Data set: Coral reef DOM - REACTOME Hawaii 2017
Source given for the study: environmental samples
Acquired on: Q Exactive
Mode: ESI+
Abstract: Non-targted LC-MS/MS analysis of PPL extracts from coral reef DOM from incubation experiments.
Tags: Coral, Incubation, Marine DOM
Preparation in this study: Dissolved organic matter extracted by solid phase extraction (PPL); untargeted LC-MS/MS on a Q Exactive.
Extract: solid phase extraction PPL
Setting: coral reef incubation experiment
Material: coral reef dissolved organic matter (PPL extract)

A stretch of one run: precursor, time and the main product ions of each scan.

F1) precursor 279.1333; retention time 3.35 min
146.084 | 540
147.092 | 6841
149.024 | 1246
175.123 | 578
188.093 | 891
203.118 | 4519
229.097 | 698
233.130 | 910
234.113 | 632
247.072 | 761
247.108 | 10000
261.123 | 1710
262.108 | 691
279.134 | 6997

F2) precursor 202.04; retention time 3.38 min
120.057 | 385
170.107 | 4583
175.033 | 346
177.115 | 455
186.120 | 1426
202.043 | 10000

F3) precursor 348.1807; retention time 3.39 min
193.101 | 305
209.096 | 1637
211.112 | 360
216.129 | 414
221.096 | 647
237.091 | 5552
239.107 | 1406
249.090 | 319
255.101 | 326
267.102 | 403
285.112 | 812
312.159 | 2074
330.170 | 10000
348.176 | 3638

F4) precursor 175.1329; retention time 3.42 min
75.044 | 2600
79.054 | 1206
81.070 | 2522
87.080 | 1004
97.065 | 10000
99.080 | 1208
101.096 | 430
114.128 | 971
115.075 | 9888
115.131 | 2339
117.091 | 6743
175.133 | 504

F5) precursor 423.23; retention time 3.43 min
131.002 | 551
133.017 | 1334
151.027 | 742
189.043 | 643
191.059 | 1527
203.059 | 1252
229.074 | 2029
231.090 | 2203
247.085 | 3909
249.101 | 10000
341.105 | 556
387.111 | 590
405.117 | 668
423.225 | 6201

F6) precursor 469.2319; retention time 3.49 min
133.017 | 457
191.059 | 718
203.059 | 661
205.074 | 367
229.075 | 1163
231.090 | 2045
247.085 | 2302
249.101 | 6909
277.096 | 10000
423.227 | 3257

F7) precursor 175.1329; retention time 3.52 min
75.044 | 2568
79.055 | 1520
81.070 | 2096
87.080 | 1223
97.065 | 9849
99.080 | 1310
115.075 | 10000
117.091 | 6187
119.086 | 370
160.098 | 1216

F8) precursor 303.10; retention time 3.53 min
140.017 | 423
200.038 | 689
231.120 | 10000
245.100 | 1120
285.086 | 370
303.104 | 8549

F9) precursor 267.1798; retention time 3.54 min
75.044 | 10000
91.039 | 1284
97.065 | 505
99.080 | 422
115.075 | 1598
117.091 | 4165
133.086 | 6558
135.102 | 615
151.097 | 1194
173.117 | 363
191.128 | 416
209.138 | 321
267.180 | 1614

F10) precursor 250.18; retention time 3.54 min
91.054 | 4934
153.067 | 162
158.118 | 2465
232.096 | 244
250.180 | 10000

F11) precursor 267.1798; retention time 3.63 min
75.044 | 4766
93.055 | 1381
97.065 | 777
99.080 | 792
113.060 | 355
115.075 | 2069
117.091 | 10000
133.086 | 2712
151.097 | 862
173.117 | 467
175.133 | 1873
191.128 | 444
267.180 | 1959

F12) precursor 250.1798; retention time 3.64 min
91.054 | 5884
158.118 | 2644
250.180 | 10000

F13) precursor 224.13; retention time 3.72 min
91.054 | 399
93.070 | 427
103.054 | 453
133.065 | 679
135.081 | 2036
149.060 | 3330
162.091 | 462
163.076 | 10000
167.070 | 356
179.070 | 7241
181.086 | 2275
192.102 | 1168
193.086 | 9331
224.129 | 2424

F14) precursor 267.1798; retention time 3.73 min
75.044 | 10000
91.039 | 853
93.055 | 401
97.065 | 1057
99.080 | 781
113.060 | 601
115.075 | 2505
117.091 | 5034
133.086 | 6606
151.097 | 398
173.117 | 704
175.133 | 545
191.128 | 780
267.180 | 1844

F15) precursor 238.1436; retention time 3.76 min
133.065 | 447
135.080 | 1508
163.075 | 8408
181.086 | 1945
193.086 | 10000
206.118 | 679
238.144 | 1246

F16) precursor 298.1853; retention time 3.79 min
83.049 | 818
101.060 | 10000
107.034 | 468
115.075 | 866
117.091 | 6782
131.070 | 331
147.065 | 1835
159.102 | 323
165.076 | 776
175.133 | 1111
205.107 | 1172
217.144 | 353
263.149 | 486
281.159 | 3862

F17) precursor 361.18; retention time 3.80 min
129.018 | 1343
185.081 | 589
215.126 | 3865
361.183 | 10000

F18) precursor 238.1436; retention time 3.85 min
133.065 | 429
135.080 | 1410
163.075 | 7559
181.086 | 1803
193.086 | 10000
206.118 | 672
238.144 | 1242

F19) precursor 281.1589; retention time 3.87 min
83.049 | 1226
101.060 | 10000
115.075 | 396
117.091 | 1376
147.065 | 800

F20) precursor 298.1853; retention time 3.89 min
83.049 | 826
101.060 | 10000
107.034 | 386
115.075 | 1055
117.091 | 5942
119.070 | 307
147.065 | 1185
159.102 | 421
165.076 | 570
175.133 | 667
205.107 | 1127
217.144 | 537
263.149 | 484
281.159 | 3735

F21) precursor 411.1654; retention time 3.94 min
139.073 | 135
175.081 | 154
178.998 | 173
197.115 | 1034
215.125 | 300
237.041 | 173
255.157 | 1985
271.152 | 237
273.167 | 1748
295.080 | 151
313.198 | 4092
393.160 | 320
411.166 | 10000

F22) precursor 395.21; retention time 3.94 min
115.075 | 400
147.047 | 1633
185.049 | 486
203.059 | 1945
217.075 | 598
243.090 | 911
261.101 | 1011
273.101 | 428
291.111 | 1165
309.122 | 536
331.145 | 586
347.138 | 700
349.154 | 10000
395.211 | 4709

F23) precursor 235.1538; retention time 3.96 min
83.049 | 10000
85.065 | 611
87.044 | 546
101.060 | 1076
129.091 | 320
141.091 | 1163
159.102 | 681

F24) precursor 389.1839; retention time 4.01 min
117.091 | 2084
120.995 | 2615
139.006 | 10000
157.017 | 1153
179.038 | 388
197.048 | 2515
212.099 | 303

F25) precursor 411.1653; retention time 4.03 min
197.115 | 1025
212.099 | 828
255.157 | 1968
273.167 | 1847
313.198 | 4116
329.139 | 274
347.112 | 301
347.150 | 279
365.125 | 279
375.103 | 246
375.149 | 226
393.120 | 241
393.165 | 374
411.167 | 10000

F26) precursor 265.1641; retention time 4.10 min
81.070 | 2964
83.049 | 10000
85.065 | 2275
87.044 | 2781
99.044 | 9873
101.060 | 6118
109.065 | 941
127.075 | 8071
129.091 | 646
141.091 | 809
157.086 | 767
159.102 | 1030
189.112 | 1320
265.163 | 847

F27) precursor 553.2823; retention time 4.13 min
212.118 | 63
391.230 | 1076
407.225 | 1581
553.284 | 10000

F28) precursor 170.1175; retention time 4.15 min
79.054 | 4531
83.086 | 6255
86.060 | 1210
93.070 | 1984
97.101 | 10000
100.112 | 1265
107.085 | 9653
124.112 | 5737
125.096 | 9810
135.080 | 4419
142.123 | 3479
152.107 | 1287
153.091 | 1813
170.118 | 7749

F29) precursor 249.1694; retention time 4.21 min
75.044 | 10000
91.039 | 883
97.065 | 1080
99.080 | 520
113.060 | 649
115.075 | 2722
117.091 | 1543
133.086 | 4839
173.117 | 522
191.128 | 754
231.149 | 567
249.167 | 1874

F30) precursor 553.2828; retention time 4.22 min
83.049 | 121
391.230 | 1658
407.225 | 1321
553.283 | 10000
